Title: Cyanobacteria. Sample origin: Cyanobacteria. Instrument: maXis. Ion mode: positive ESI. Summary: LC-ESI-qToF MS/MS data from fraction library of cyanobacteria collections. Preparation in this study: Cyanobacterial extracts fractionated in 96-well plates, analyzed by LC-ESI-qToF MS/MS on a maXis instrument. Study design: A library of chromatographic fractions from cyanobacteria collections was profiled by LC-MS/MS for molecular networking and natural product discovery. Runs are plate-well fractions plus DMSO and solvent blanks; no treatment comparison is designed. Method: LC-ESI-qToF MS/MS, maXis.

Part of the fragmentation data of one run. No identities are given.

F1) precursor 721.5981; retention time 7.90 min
394.291 100
350.265 41
348.249 28
392.275 23
395.295 23
351.268 13
349.253 8
396.295 5
393.277 4
262.176 3

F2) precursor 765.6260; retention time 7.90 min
394.290 100
392.274 21
392.303 17
395.295 15
350.265 13
348.243 12
442.289 10
444.285 9
443.263 8
351.277 8
337.271 7
438.293 6
263.171 6
429.252 5
396.302 5
441.707 5
234.221 5
149.134 5
444.229 5
255.128 5
467.300 5
487.253 5
169.070 5
437.302 5
377.293 5
185.126 4
393.282 4
397.292 4

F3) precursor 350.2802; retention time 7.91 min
348.251 100

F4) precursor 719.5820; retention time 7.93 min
392.276 100
394.290 63
348.247 47
350.265 45
393.280 27
395.295 16
349.252 16
351.268 12
383.221 7
396.298 4
262.178 3
384.215 3

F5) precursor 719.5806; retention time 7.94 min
392.276 100
394.290 67
350.264 58
348.251 51
383.215 49
393.277 26
395.295 19
349.253 17
361.229 11
384.215 9
351.265 7
229.117 5
262.172 5
380.278 5
381.303 4
381.272 3
567.841 3
353.219 3
346.250 3
352.281 3
353.258 3
73.086 3
374.241 3
172.802 3
163.059 3
350.023 3
716.389 3

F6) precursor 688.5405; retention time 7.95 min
361.233 100
350.264 47
348.248 37
362.238 35
360.250 15
349.251 11
351.268 10
363.233 4
363.270 3

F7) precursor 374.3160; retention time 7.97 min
148.096 100
372.312 82
326.265 78
298.272 54
371.269 27
231.027 26
144.095 23
162.069 23
189.161 23
251.149 23
299.275 23
130.075 22
360.746 21
148.074 21
127.114 21
201.093 20
321.042 20
164.973 19
237.092 19
134.081 19
195.093 18
259.195 18
283.249 18
121.064 18
133.960 18
244.073 18
120.087 18
162.107 18

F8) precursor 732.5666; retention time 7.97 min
361.233 100
394.290 91
392.275 39
395.292 33
362.236 31
393.284 18
374.299 16
360.252 9
375.299 9
406.290 8
383.218 7
405.293 6
403.284 6
408.274 5
348.250 5
350.267 5
384.221 5
248.932 5
151.117 4
394.420 4
323.196 4
367.284 4
664.449 4
404.272 4
489.268 4
229.122 4
410.701 4
507.808 4

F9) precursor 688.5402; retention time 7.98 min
361.234 100
350.265 35
348.250 32
362.236 23
351.269 11
383.215 10
349.252 8
360.254 5
363.237 5
353.270 4

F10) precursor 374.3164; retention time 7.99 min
372.308 100
148.093 56
312.289 25
298.273 22
326.265 20
299.277 18
372.255 18
134.079 13
149.100 12
130.086 10
357.279 10
162.111 10
207.986 9
355.279 8
201.160 8
313.275 8
267.190 7
333.150 7
101.014 7
371.214 7
132.108 7
247.781 7
96.953 7
229.195 7
261.256 7
277.198 6
354.348 6
209.117 6

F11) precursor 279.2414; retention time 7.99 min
261.215 100
181.120 71
195.136 50
107.082 43
137.132 39
243.208 38
135.118 33
161.128 33
167.102 33
159.114 32
223.169 32
262.221 30
149.023 30
149.130 28
95.085 28
177.163 28
219.205 28
244.215 27
163.101 27
191.141 27
173.132 25
132.092 24
177.127 24
109.102 23
209.151 22
163.141 22
145.099 21
147.070 21

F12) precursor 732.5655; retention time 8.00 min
394.291 100
361.234 76
395.295 22
392.277 18
383.214 13
362.239 10
393.281 10
408.271 7
374.301 6
350.264 6
360.243 6
408.307 5
363.236 5
407.316 4
391.271 4
396.308 4
324.191 4
348.249 4
384.219 4
409.270 3
674.284 3
363.269 3
397.302 3

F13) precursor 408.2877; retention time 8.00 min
406.290 100
123.113 25
326.268 24
261.164 22
161.130 21
405.306 20
393.279 19
311.260 18
187.145 17
353.727 17
107.084 15
209.137 15
349.163 15
108.044 14
240.140 14
195.109 14
239.181 14
381.306 14
133.100 14
137.130 14
364.275 14
177.088 13
186.142 13
220.121 13
361.212 13
369.341 13
386.735 13
283.178 13

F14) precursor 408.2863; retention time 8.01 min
406.291 100
369.166 13
348.250 10
393.275 9
365.277 9
273.175 9
326.264 8
392.306 7
393.320 7
335.230 7
404.201 7
241.190 7
326.165 7
268.139 6
285.186 6
219.141 6
195.120 6
391.221 6
175.073 6
227.142 6
325.260 6
356.220 6
124.129 5
183.133 5
197.127 5
217.121 5
295.207 5
159.966 5

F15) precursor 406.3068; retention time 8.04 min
404.265 100
199.147 94
317.177 92
169.099 91
337.277 86
325.268 82
403.331 79
312.235 76
389.310 73
403.246 70
318.848 60
305.256 58
135.119 56
177.093 56
273.137 55
165.157 53
253.158 51
123.113 50
404.206 50
362.681 49
358.176 48
348.251 47
349.677 47
163.140 46
265.163 45
341.691 45
164.153 44
243.203 44

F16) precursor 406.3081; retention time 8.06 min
404.275 100
325.268 40
403.279 40
337.269 35
327.280 27
389.306 26
142.102 26
271.173 26
356.209 25
326.270 24
149.135 24
237.225 24
389.754 24
281.222 23
352.956 23
133.096 23
329.336 23
376.281 22
396.792 22
263.119 22
403.765 22
250.171 21
364.316 21
364.753 21
189.139 21
321.769 21
347.306 21
404.362 21

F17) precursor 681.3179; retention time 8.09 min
663.281 100
589.237 80
350.261 74
590.245 58
664.281 50
351.267 47
348.243 36
591.249 30
394.287 26
352.267 25
376.279 24
379.282 23
355.281 22
376.241 21
679.457 21
617.245 20
375.266 20
678.423 20
360.249 19
353.262 19
361.237 19
383.227 19
665.287 19
311.259 18
663.436 18
503.201 17
454.285 17
618.237 17

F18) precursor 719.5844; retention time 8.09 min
394.290 100
350.262 55
392.277 51
349.249 30
395.292 25
348.248 19
393.275 15
417.297 14
351.267 13
352.275 12
236.054 11
374.262 9
157.048 9
241.201 8
279.176 8
491.117 8
277.105 8
345.190 8
342.183 7
353.265 7
379.228 7
497.147 7
553.742 7
682.390 7
262.179 7
263.121 7
451.160 7
538.833 7

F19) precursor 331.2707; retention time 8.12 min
239.234 100
297.260 100
329.278 96
313.264 55
312.263 51
111.117 49
125.128 48
118.085 46
288.139 46
208.992 42
215.084 42
298.259 42
317.173 41
105.065 40
210.153 39
299.190 39
253.094 37
257.249 37
293.148 37
307.251 37
289.696 36
137.055 36
137.128 36
187.105 36
211.202 35
296.253 35
181.155 34
311.154 34

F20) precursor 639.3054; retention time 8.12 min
579.256 100
551.227 71
337.265 66
580.261 62
325.273 56
637.285 51
636.384 47
510.092 46
523.228 43
543.388 40
277.101 40
451.214 40
487.382 40
331.259 39
492.406 39
637.403 39
189.133 38
565.333 38
581.253 38
215.140 36
263.257 36
360.753 36
491.232 36
180.112 35
213.092 35
339.152 35
479.200 35
337.106 34

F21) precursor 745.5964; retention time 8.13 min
374.263 100
392.273 51
394.289 35
375.263 19
403.220 13
376.281 12
395.284 11
375.298 10
241.115 9
325.273 9
377.291 8
326.211 8
120.995 8
350.264 8
278.242 7
742.378 7
373.705 7
376.316 7
632.397 7
732.458 7
323.184 7
600.257 7
231.108 7
348.253 7
181.083 6
303.276 6
407.303 6
439.319 6

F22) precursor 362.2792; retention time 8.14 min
360.243 100
317.242 56
226.946 31
302.231 31
173.082 30
227.189 30
127.140 29
133.097 29
177.114 28
165.088 27
209.142 25
124.988 25
161.125 25
198.179 25
347.266 25
251.182 24
301.218 24
321.230 24
197.249 24
263.159 24
218.101 23
284.740 23
340.756 23
149.127 22
213.037 22
241.189 22
286.311 22
357.754 22

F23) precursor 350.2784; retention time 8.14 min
348.247 100
306.240 53
130.084 27
307.245 17
289.209 8
116.071 7
131.084 6
107.083 6
109.099 6
205.191 6
331.252 5
321.267 5
268.198 5
223.201 5
261.149 5
205.097 5
236.287 5
274.289 5
220.211 5
219.155 5
135.114 5
222.153 5
267.153 5
186.153 4
202.152 4
164.140 4
270.315 4
169.171 4

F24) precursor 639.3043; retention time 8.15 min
579.256 100
580.256 73
637.362 53
374.253 44
337.268 42
477.181 33
317.215 31
636.259 31
323.216 28
552.357 27
202.090 26
611.274 25
175.130 25
352.308 25
636.392 23
464.176 22
609.327 22
144.054 22
338.266 22
225.106 21
581.274 21
637.444 21
300.158 21
409.286 21
637.304 21
193.043 20
338.167 20
439.316 20

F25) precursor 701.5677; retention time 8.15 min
374.264 100
362.264 63
350.262 57
376.278 33
364.277 27
348.248 19
375.268 16
363.265 14
361.233 11
351.269 9
349.260 8
699.372 8
377.287 7
394.289 6
156.136 5
223.207 5
353.217 4
300.914 4
670.437 4
88.994 4
306.238 4
275.130 4
554.731 4
229.200 4
683.362 4
699.234 4
351.024 4
567.200 4

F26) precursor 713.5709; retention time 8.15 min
374.264 100
362.264 77
375.267 21
364.278 17
376.280 16
363.267 15
377.281 8
361.229 7
365.281 5
711.429 3

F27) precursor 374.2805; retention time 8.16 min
372.311 100
148.094 74
326.266 52

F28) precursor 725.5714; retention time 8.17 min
374.266 100
375.268 23
376.279 21
377.282 6

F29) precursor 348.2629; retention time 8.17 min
306.239 100
130.085 51
312.694 38
205.191 34
209.127 34
303.266 32
334.273 32
184.990 31
309.233 31
65.031 29
109.027 29
227.108 29
107.080 28
175.144 28
280.971 28
203.135 26

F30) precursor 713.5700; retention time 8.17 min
374.264 100
362.264 50
376.277 45
375.267 24
364.278 19
363.268 16
361.232 16
360.245 8
377.282 6
365.285 6
367.230 4
383.215 4
376.327 3

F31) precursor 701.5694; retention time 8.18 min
374.264 100
376.279 33
350.263 33
348.248 32
375.268 23
351.268 11
349.253 11
362.264 9
352.282 8
377.284 8
354.293 5
130.083 5
361.237 4
306.249 4
698.274 3
661.301 3
347.246 3
349.170 3
360.258 3
393.207 3
151.989 3
378.693 3
239.135 3

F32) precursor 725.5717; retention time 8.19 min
374.266 100
376.280 36
375.268 23
377.285 7

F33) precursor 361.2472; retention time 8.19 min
359.204 100
342.766 94
359.366 89
165.121 82
317.243 80
225.097 76
322.756 76
158.957 74
348.123 74
341.265 70
145.105 67
322.255 65
223.151 61
328.260 61
337.660 61
343.353 61
61.956 59
103.956 59
157.098 59
139.109 58
341.761 58
359.293 58
181.099 56
215.175 56
335.309 56
323.135 53
333.300 53
295.083 42

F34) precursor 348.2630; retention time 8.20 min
306.239 100
130.082 58
243.138 51
93.075 50
234.133 45
133.107 42
330.251 39
343.109 39
240.026 35
163.104 35
116.066 33
257.132 33
189.131 32
235.157 32
346.243 32

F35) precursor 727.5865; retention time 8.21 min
374.266 100
376.281 63
375.268 35
377.284 15

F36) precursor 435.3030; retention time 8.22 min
265.082 100
416.328 97
362.263 88
367.182 84
135.115 80
432.313 80
299.190 79
131.087 75
234.014 75
433.289 72
343.179 71
295.176 69
171.013 68
355.152 68
109.102 67
402.294 67
253.130 65
248.164 64
396.198 64
388.259 63
407.208 63
417.384 63
191.179 61
257.212 61
337.151 61
231.130 60
237.094 60
255.135 60

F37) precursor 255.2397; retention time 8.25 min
219.210 100
237.218 61
149.130 43
135.115 38
163.147 32
137.130 30
139.109 28
167.140 27
121.098 23
107.083 22
125.096 22
97.102 18
97.063 18
125.131 17
171.138 16
93.067 15
157.124 13
220.214 13
109.100 13
196.223 12
153.123 12
168.148 11
184.082 11
129.128 10
213.189 10
115.116 9
143.103 9
144.092 9

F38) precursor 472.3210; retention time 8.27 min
412.280 100
413.284 41
315.226 15
362.264 14
469.289 13
470.295 12
414.291 9
375.247 5
435.289 4
384.288 4
364.277 3
376.248 3

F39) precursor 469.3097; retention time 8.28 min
412.281 100
413.283 13
315.228 10
467.534 9
466.528 8
467.348 5
343.223 4
431.295 4
384.286 4
467.307 3

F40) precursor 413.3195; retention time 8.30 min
396.295 100
395.289 99
377.281 86
143.083 83
369.317 63
133.098 59
171.116 58
213.123 58
379.312 58
237.221 57
376.319 55
207.100 54
283.163 54
237.127 53
189.089 51
210.133 50
229.122 49
141.069 48
267.172 48
375.250 48
361.287 47
169.099 45
367.199 44
372.737 42
410.790 42
367.295 42
385.305 42
397.308 41

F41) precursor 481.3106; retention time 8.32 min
355.220 100
356.224 80
195.131 78
479.365 63
439.326 61
265.163 56
140.071 54
396.181 54
137.093 53
382.674 53
463.354 53
478.375 53
478.321 52
344.101 51
241.115 50
250.218 50
273.176 50
391.142 50
461.325 49
182.957 48
210.107 47
199.110 46
466.267 46
184.022 44
272.023 44
305.252 44
338.263 44
367.194 44

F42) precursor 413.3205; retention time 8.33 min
367.295 100
396.297 97
395.295 95
187.078 94
189.093 82
157.098 75
269.148 72
398.309 70
225.123 68
123.112 62
385.307 60
314.689 59
377.286 59
171.113 58
173.096 58
161.067 57
396.328 57
327.229 55
397.307 52
121.101 51
185.136 50
141.067 50
137.095 49
167.137 48
251.188 48
411.287 48
197.096 47
281.185 47

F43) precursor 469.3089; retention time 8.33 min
412.279 100
413.284 18
466.534 15
467.350 12
467.535 11
413.157 6
315.222 5
425.264 5
375.251 5
451.333 4
212.117 4
230.208 4
121.098 4
231.139 4
427.216 4
315.275 4
107.057 4
188.054 3
397.267 3
135.117 3
443.285 3
246.182 3
122.095 3
253.164 3
303.696 3
313.184 3
408.300 3
163.147 3

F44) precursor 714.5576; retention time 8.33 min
362.265 100
375.248 99
364.279 53
376.252 22
374.264 21
363.268 20
365.283 14
378.238 5
373.206 4
369.294 3

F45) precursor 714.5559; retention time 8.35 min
362.264 100
375.248 73
364.279 52
374.263 41
363.266 31
376.252 20
365.281 15
369.298 7
378.234 4
373.206 4
370.299 4
377.254 3
371.301 3

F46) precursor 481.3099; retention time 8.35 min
479.309 100
355.217 97
253.116 64
397.224 63
478.303 59
479.355 49
385.239 48
356.230 46
411.248 46
234.186 44
293.083 43
401.722 43
442.199 43
147.111 41
188.154 41
399.173 41
367.208 40
409.269 40
171.110 39
294.232 39
389.282 39
395.242 39
462.321 39
439.316 38
150.085 37
253.078 37
301.179 37
231.178 35

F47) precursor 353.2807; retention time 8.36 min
181.156 100
182.158 15
130.083 9
199.169 9
351.229 8
351.282 7
155.103 7
109.097 6
107.087 5
163.143 5
152.108 4
306.239 4
336.281 4
58.891 4
181.186 4
309.215 4
320.698 4
97.063 3
131.087 3
182.236 3
310.866 3
95.084 3
335.292 3
203.172 3
263.237 3
135.118 3
137.109 3
218.189 3

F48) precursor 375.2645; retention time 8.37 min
361.271 100
331.257 46
373.209 38
137.058 28
373.273 20
333.268 14
332.266 13
327.308 11
216.124 11
343.668 11
359.252 10
295.279 10
364.756 10
226.226 9
291.891 9
314.194 9
299.191 9
341.675 9

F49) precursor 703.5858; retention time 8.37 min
362.264 100
364.279 56
363.266 24
365.282 14

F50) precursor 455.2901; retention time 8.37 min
315.232 100
453.291 76
453.351 34
109.102 32
185.133 29
211.147 29
435.026 28
135.045 28
173.131 27
298.182 27
415.248 27
161.097 25
375.243 25
421.339 25
374.186 25
452.750 25
368.258 24
207.091 23
357.223 23
117.071 23
177.087 23
189.119 23
290.102 23
435.271 23
437.378 23
344.263 22
437.291 22
324.344 22

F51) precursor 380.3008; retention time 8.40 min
361.273 100
137.058 28
363.277 22
362.270 20
333.280 14
380.299 13
378.296 12
255.173 12
287.278 11
56.065 10
138.062 10
315.267 10
152.112 10
221.223 9
361.329 9
58.085 9
161.128 9
236.107 9
121.064 9
151.129 9
177.162 8
293.171 8
121.105 8
168.892 8
207.136 8
344.275 8
137.130 8
151.075 8
